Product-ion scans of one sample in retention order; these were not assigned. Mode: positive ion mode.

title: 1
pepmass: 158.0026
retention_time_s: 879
mz_array: [97.0079, 103.9528, 106.9924, 125.0025]
intensity_array: [0.345, 0.032, 0.171, 1.000]

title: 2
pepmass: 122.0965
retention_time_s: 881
mz_array: [53.9400, 71.9410, 93.9988, 116.9662, 122.0964]
intensity_array: [0.026, 0.043, 0.032, 0.135, 1.000]

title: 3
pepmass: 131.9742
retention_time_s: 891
mz_array: [55.0187, 62.9298, 72.0814, 86.0970, 90.9037, 99.0037, 108.9144, 121.9664, 122.0192, 126.9239]
intensity_array: [0.101, 0.155, 0.089, 1.000, 0.705, 0.085, 0.089, 0.168, 0.208, 0.120]

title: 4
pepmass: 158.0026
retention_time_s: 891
mz_array: [97.0079, 106.9922, 125.0025]
intensity_array: [0.343, 0.175, 1.000]

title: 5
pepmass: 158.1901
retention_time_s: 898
mz_array: [55.9352, 57.0706, 97.0080, 106.9921, 120.8415, 125.0025, 128.9505, 146.9610, 153.9558, 158.1900]
intensity_array: [0.054, 0.069, 0.172, 0.097, 0.023, 0.666, 0.047, 0.093, 0.030, 1.000]

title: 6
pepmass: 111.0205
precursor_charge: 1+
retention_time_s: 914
mz_array: [55.0186, 55.0550, 78.9950, 88.0048, 97.0098, 106.0042, 106.0151, 111.0205]
intensity_array: [0.064, 0.080, 0.469, 0.549, 1.000, 0.060, 0.163, 0.535]

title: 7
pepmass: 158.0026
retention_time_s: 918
mz_array: [71.0865, 97.0079, 106.9920, 125.0024]
intensity_array: [0.033, 0.339, 0.191, 1.000]

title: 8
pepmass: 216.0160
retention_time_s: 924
mz_array: [63.9061, 74.0874, 165.0116, 166.0191, 170.0879, 170.1480, 189.0996, 216.0161]
intensity_array: [0.055, 0.054, 0.120, 0.244, 0.093, 0.083, 0.073, 1.000]

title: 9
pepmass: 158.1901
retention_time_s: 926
mz_array: [55.9352, 97.0079, 106.9922, 125.0024, 125.9606, 128.9506, 135.9455, 146.9612, 153.9557, 158.1902]
intensity_array: [0.120, 0.359, 0.194, 1.000, 0.041, 0.106, 0.040, 0.155, 0.087, 0.392]

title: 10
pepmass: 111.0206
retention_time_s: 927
mz_array: [55.0550, 78.9949, 83.0498, 87.0043, 88.0048, 96.9240, 97.0099, 106.0045, 106.0150, 111.0207]
intensity_array: [0.076, 0.417, 0.085, 0.047, 0.618, 0.053, 1.000, 0.062, 0.155, 0.583]

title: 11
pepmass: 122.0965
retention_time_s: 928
mz_array: [71.9406, 86.8728, 116.9662, 122.0964]
intensity_array: [0.036, 0.029, 0.119, 1.000]

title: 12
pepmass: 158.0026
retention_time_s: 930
mz_array: [97.0081, 106.9923, 111.0607, 124.0077, 125.0025]
intensity_array: [0.331, 0.153, 0.030, 0.033, 1.000]

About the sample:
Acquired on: Q Exactive
Method: iterative inclusion list acquisition
Material: sewage sludge
Project: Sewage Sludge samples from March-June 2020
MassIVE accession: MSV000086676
